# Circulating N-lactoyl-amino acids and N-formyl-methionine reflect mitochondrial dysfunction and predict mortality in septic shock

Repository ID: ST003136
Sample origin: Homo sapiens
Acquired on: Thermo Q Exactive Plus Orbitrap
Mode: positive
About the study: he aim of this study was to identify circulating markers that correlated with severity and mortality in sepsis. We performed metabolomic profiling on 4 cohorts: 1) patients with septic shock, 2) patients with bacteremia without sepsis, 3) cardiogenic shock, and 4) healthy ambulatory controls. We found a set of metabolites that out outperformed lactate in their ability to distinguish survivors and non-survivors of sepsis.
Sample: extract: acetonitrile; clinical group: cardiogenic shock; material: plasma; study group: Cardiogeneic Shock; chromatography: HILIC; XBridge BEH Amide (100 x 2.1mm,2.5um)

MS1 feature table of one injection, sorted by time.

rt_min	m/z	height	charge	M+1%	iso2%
2.69	480.278	1.2e5	1	34	-
2.69	517.302	6.1e4	-	-	-
2.69	307.263	4.5e4	-	-	-
2.69	208.097	4.3e4	-	-	-
2.71	167.093	6.0e5	1	11	-
2.71	358.258	4.9e5	1	20	-
2.71	462.267	9.2e4	1	41	-
2.71	289.252	7.6e4	-	-	-
2.71	330.227	7.3e4	1	23	-
2.71	290.230	5.5e4	-	-	-
2.71	550.290	4.2e4	-	-	-
2.71	554.255	3.6e4	-	-	-
2.73	300.217	3.0e5	1	20	-
2.73	211.119	1.0e5	-	-	-
2.73	267.077	9.5e4	-	-	-
2.73	356.243	7.3e4	-	-	-
2.73	171.113	4.3e4	-	-	-
2.75	533.325	9.3e5	-	-	-
2.75	512.334	9.2e5	1	22	5
2.75	467.348	4.7e5	1	26	5
2.75	271.165	2.7e5	-	-	-
2.75	142.061	1.8e5	-	-	-
2.75	498.288	1.6e5	1	32	-
2.75	452.328	1.1e5	-	-	-
2.75	303.170	8.1e4	1	27	-
2.75	245.095	8.0e4	-	-	-
2.75	333.028	7.3e4	-	-	-
2.75	248.168	5.9e4	-	-	-
2.75	510.258	4.8e4	-	-	-
2.75	591.317	4.5e4	-	-	-
2.77	204.134	9.0e5	1	9	-
2.77	168.063	3.1e5	1	7	-
2.79	85.028	1.2e5	-	-	-
2.79	84.081	1.1e5	-	-	-
2.79	199.108	7.3e4	-	-	-
2.79	184.037	6.4e4	-	-	-
2.79	195.076	3.6e4	-	-	-
2.81	128.082	7.0e5	1	6	-
2.81	451.324	6.7e5	-	-	-
2.81	235.119	1.2e5	-	-	-
2.81	534.314	8.9e4	-	-	-
2.81	430.295	8.4e4	-	-	-
2.81	137.046	8.1e4	-	-	-
2.81	535.320	7.1e4	-	-	-
2.81	212.103	5.2e4	-	-	-
2.81	539.284	4.6e4	-	-	-
2.81	178.107	4.4e4	-	-	-
2.81	272.168	3.5e4	-	-	-
2.83	167.074	1.3e5	-	-	-
2.83	189.055	6.1e4	-	-	-
2.83	284.062	4.9e4	-	-	-
2.83	269.090	3.7e4	-	-	-
2.87	585.267	7.2e4	1	35	-
2.87	174.055	7.0e4	-	-	-
2.87	921.617	6.9e4	1	58	-
2.87	572.288	4.3e4	1	36	-
2.89	180.065	9.3e5	1	9	-
2.89	105.034	9.2e5	-	-	-
2.89	488.277	3.1e5	1	32	-
2.89	516.299	2.2e5	-	-	-
2.89	360.274	1.8e5	-	-	-
2.89	538.281	1.6e5	-	-	-
2.89	230.100	1.2e5	-	-	-
2.89	132.987	1.1e5	-	-	-
2.89	416.306	8.7e4	-	-	-
2.89	560.262	6.4e4	-	-	-
2.89	135.997	4.6e4	-	-	-
2.89	407.225	3.7e4	-	-	-
2.91	247.108	1.1e5	-	-	-
2.93	100.039	5.0e4	-	-	-
2.93	309.121	4.1e4	-	-	-
2.96	190.107	1.6e5	-	-	-
2.96	199.098	4.2e4	-	-	-
2.96	484.289	3.6e4	-	-	-
2.98	143.082	1.4e5	-	-	-
2.98	523.287	9.6e4	1	34	-
2.98	512.189	5.9e4	1	31	-
2.98	185.092	4.2e4	-	-	-
3.00	583.255	8.4e5	1	35	-
3.00	293.147	2.5e5	1	13	-
3.00	166.072	1.5e5	-	-	-
3.00	341.157	1.1e5	-	-	-
3.00	173.078	7.7e4	-	-	-
3.00	470.287	7.0e4	-	-	-
3.00	306.044	6.6e4	-	-	-
3.00	386.124	5.1e4	-	-	-
3.00	188.054	4.6e4	-	-	-
3.00	477.213	4.3e4	-	-	-
3.00	218.081	4.2e4	-	-	-
3.00	265.116	3.8e4	-	-	-
3.00	187.108	3.7e4	-	-	-
3.02	151.061	7.0e5	1	7	-
3.02	305.085	6.6e5	1	12	-
3.02	308.085	5.3e5	1	11	-
3.02	154.061	5.1e5	1	7	-
3.02	137.071	3.8e5	-	-	-
3.02	286.103	3.2e5	1	14	-
3.02	324.059	3.1e5	1	11	8
3.02	321.059	3.0e5	1	11	6
3.02	283.104	2.5e5	1	13	-
